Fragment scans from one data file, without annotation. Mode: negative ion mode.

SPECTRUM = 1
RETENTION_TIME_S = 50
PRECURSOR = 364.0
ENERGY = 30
50.3;283 50.3;253 50.6;241 61.4;250
61.4;259 66.4;253 66.4;248 69.0;248
69.1;338 107.8;253 182.7;284 209.2;238
209.2;329 222.8;294 303.5;262 303.5;999
303.5;804 318.0;339

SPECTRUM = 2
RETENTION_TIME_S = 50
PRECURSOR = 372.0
132.9;260 160.8;308 162.8;317 168.8;389
170.8;569 172.8;354 205.8;282 207.8;282
215.9;390 217.9;244 219.8;242 346.2;226
356.2;999 357.2;213 362.0;325 364.0;235
372.0;211 372.2;664

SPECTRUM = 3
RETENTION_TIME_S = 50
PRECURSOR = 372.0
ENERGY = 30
51.1;221 51.4;256 66.3;224 71.7;260
71.8;246 107.8;233 107.8;279 107.8;225
122.6;237 209.2;405 301.2;230 303.5;226
303.5;297 303.5;999 303.5;295 303.5;257
303.5;473 303.5;353

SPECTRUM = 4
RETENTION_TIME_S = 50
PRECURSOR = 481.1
481.1;999

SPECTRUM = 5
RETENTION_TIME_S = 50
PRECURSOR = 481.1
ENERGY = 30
51.2;454 55.3;393 59.1;444 61.3;474
61.9;517 63.6;396 63.7;387 66.2;582
68.9;426 69.0;393 74.8;462 90.8;386
126.9;999 135.2;420 157.9;858 170.9;541
303.5;595 303.5;476

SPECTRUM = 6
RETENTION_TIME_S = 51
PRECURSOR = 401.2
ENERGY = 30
51.0;755 51.3;813 52.0;664 59.1;679
59.1;753 59.2;664 61.4;718 61.4;672
62.0;713 63.8;831 66.3;761 66.5;707
137.2;703 162.0;703 244.0;744 303.5;999
359.3;748 394.7;712

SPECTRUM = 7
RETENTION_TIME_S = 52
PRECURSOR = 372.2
372.2;999

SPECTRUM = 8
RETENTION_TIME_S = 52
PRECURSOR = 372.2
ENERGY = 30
62.0;632 66.0;367 66.1;309 79.5;338
107.8;304 111.2;295 209.2;307 222.8;324
290.2;494 303.5;301 303.5;328 303.5;999
303.5;390 303.5;652 303.5;636 303.5;349
340.8;319 353.3;309

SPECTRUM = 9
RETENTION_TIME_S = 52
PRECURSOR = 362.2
362.2;999

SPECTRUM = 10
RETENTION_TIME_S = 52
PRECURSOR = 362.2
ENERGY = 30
54.2;229 56.6;226 68.2;240 76.4;232
209.2;392 209.2;273 209.2;365 220.9;531
272.0;233 273.0;229 290.2;289 303.5;333
303.5;508 303.5;999 303.5;557 303.5;612
303.5;502 316.0;510

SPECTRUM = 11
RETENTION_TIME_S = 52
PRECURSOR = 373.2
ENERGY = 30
50.7;119 62.0;999 65.7;123 71.1;115
71.1;117 95.5;114 95.5;117 107.8;130
107.8;119 182.9;115 209.2;146 214.7;138
303.5;187 303.5;188 303.5;136 303.5;248
331.4;114 339.2;114

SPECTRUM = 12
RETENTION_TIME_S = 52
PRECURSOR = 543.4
277.2;104 293.2;135 308.2;508 342.2;166
346.2;189 356.2;872 357.2;188 358.3;153
360.3;124 362.2;324 364.2;105 364.2;162
372.2;999 373.2;190 374.3;450 380.2;171
389.2;105 390.2;497

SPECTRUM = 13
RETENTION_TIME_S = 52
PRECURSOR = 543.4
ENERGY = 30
51.2;795 56.9;757 59.1;757 61.4;814
61.8;774 62.0;832 63.6;809 63.7;777
65.3;772 66.3;999 71.7;710 78.0;716
136.6;753 185.9;818 212.6;704 333.3;700
367.5;739 541.3;707

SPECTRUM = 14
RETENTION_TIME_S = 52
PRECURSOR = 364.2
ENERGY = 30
51.3;300 57.0;300 60.5;330 62.8;296
62.9;386 63.6;333 63.7;311 65.3;323
70.8;416 89.7;316 137.7;349 160.0;307
166.1;321 222.8;358 229.5;297 249.6;295
303.5;999 329.0;331

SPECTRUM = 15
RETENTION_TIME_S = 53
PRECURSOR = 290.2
132.9;641 134.9;500 136.9;218 168.8;272
170.8;490 172.8;235 186.1;192 190.9;205
198.1;181 215.9;180 236.1;265 277.2;999
280.2;209 290.2;844

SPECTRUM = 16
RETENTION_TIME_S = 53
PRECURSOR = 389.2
389.2;999

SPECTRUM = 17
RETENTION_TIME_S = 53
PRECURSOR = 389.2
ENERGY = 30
62.0;999 65.6;60 80.8;63 85.2;62
122.6;62 131.2;60 173.9;63 209.2;67
209.2;65 303.5;67 303.5;96 303.5;104
303.5;210 303.5;185 303.5;195 303.5;107
303.5;94 350.4;64

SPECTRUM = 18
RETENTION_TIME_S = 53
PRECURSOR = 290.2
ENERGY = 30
52.8;73 56.8;93 58.0;114 63.6;70
65.7;76 68.5;91 68.5;80 70.4;73
76.4;74 78.8;72 84.0;115 106.0;70
165.1;105 179.1;145 199.1;76 209.2;96
259.6;73 290.2;999

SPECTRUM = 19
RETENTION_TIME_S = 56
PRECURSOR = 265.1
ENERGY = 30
51.4;57 53.5;54 55.0;52 61.5;54
66.5;71 69.1;54 73.2;51 97.0;999
108.8;58 110.2;51 111.0;55 118.7;54
122.6;58 122.9;61 131.9;64 167.4;56
179.5;57 265.1;615

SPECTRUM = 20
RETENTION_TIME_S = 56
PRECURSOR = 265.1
132.9;571 134.9;484 134.9;486 168.8;674
170.8;999 172.8;666 173.9;557 190.9;352
215.9;554 217.9;337 219.8;319 225.9;466
235.9;331 265.1;888

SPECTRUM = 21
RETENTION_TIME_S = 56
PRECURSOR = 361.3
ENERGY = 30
54.9;889 56.3;818 61.4;907 63.7;999
69.0;845 71.7;757 81.4;896 107.5;827
117.1;927 117.2;915 126.5;911 137.4;778
155.7;907 227.3;799 233.4;782 275.5;822
303.5;978 305.6;843

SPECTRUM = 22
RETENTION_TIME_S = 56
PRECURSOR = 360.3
360.3;999

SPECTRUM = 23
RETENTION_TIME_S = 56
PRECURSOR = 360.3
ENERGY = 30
54.7;319 68.5;359 71.4;318 101.9;325
107.8;354 136.7;340 180.7;359 209.2;507
209.2;363 212.6;346 224.4;319 268.3;344
303.5;844 303.5;848 303.5;930 303.5;999
303.5;397 316.6;321

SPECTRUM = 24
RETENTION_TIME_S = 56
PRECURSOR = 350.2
350.2;999

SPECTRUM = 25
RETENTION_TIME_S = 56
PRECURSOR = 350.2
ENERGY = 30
61.3;485 63.4;522 65.8;568 65.8;539
65.8;636 66.2;472 70.5;508 71.4;496
73.6;477 107.8;523 124.8;476 162.4;484
209.2;545 209.2;516 286.7;601 288.6;536
303.5;999 303.5;850

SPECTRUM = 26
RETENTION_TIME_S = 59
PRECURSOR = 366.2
366.2;999

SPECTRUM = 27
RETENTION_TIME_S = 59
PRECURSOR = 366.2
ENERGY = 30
52.3;254 54.8;269 63.3;281 68.2;256
70.8;265 77.2;258 79.8;256 95.5;259
100.1;256 220.8;265 222.1;262 253.0;258
275.9;313 303.5;293 303.5;999 303.5;338
312.8;272 336.7;275

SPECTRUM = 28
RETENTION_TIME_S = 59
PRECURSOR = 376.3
376.3;999

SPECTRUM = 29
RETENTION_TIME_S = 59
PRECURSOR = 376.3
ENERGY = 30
58.5;290 65.5;305 71.0;320 71.1;272
71.8;277 74.2;275 109.8;273 141.1;431
170.1;999 209.2;379 221.5;274 242.7;286
303.5;497 303.5;481 303.5;781 303.5;513
303.5;628 303.5;499

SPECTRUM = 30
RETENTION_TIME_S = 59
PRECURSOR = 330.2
326.2;357 330.2;999
